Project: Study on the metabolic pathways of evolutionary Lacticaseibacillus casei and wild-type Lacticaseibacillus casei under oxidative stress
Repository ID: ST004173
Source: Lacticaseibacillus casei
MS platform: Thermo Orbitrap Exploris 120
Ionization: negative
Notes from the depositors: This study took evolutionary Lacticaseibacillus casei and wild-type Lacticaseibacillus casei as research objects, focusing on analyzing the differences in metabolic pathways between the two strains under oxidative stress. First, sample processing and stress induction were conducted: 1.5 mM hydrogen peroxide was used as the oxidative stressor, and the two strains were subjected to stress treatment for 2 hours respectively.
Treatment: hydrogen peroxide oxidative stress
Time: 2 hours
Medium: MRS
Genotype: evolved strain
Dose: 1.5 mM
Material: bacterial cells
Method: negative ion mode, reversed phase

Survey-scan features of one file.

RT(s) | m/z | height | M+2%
39 | 484.0976 | 2.4e6 | -
39 | 488.8775 | 2.2e6 | -
39 | 341.1088 | 2.2e6 | -
39 | 672.9950 | 1.8e6 | -
39 | 360.0970 | 1.8e6 | -
39 | 388.0758 | 1.7e6 | -
39 | 507.1569 | 1.7e6 | -
39 | 604.0228 | 1.3e6 | -
39 | 366.0725 | 1.2e6 | -
39 | 278.0278 | 1.1e6 | -
39 | 770.9724 | 1.1e6 | -
39 | 80.9748 | 9.8e5 | -
39 | 296.8949 | 9.7e5 | -
39 | 192.0515 | 9.5e5 | -
39 | 345.0705 | 8.3e5 | -
39 | 268.8509 | 8.2e5 | -
39 | 879.1775 | 8.1e5 | -
40 | 300.0396 | 3.6e6 | -
40 | 338.0778 | 3.3e6 | -
40 | 217.0829 | 2.8e6 | -
40 | 367.0687 | 2.8e6 | -
40 | 526.8332 | 2.6e6 | -
40 | 297.0398 | 2.5e6 | -
40 | 154.9751 | 2.5e6 | -
40 | 291.0123 | 2.0e6 | -
40 | 383.0641 | 1.7e6 | -
40 | 72.9931 | 1.6e6 | -
40 | 506.0459 | 1.6e6 | -
40 | 473.0925 | 1.5e6 | -
40 | 405.0918 | 1.5e6 | -
40 | 541.1367 | 1.4e6 | -
40 | 159.0300 | 1.2e6 | -
40 | 541.7887 | 1.1e6 | -
40 | 425.0701 | 1.0e6 | -
40 | 274.8498 | 9.2e5 | -
40 | 440.0623 | 8.5e5 | -
40 | 254.9816 | 7.9e5 | -
40 | 428.1199 | 7.7e5 | -
40 | 396.0830 | 6.9e5 | -
40 | 131.0350 | 3.7e6 | -
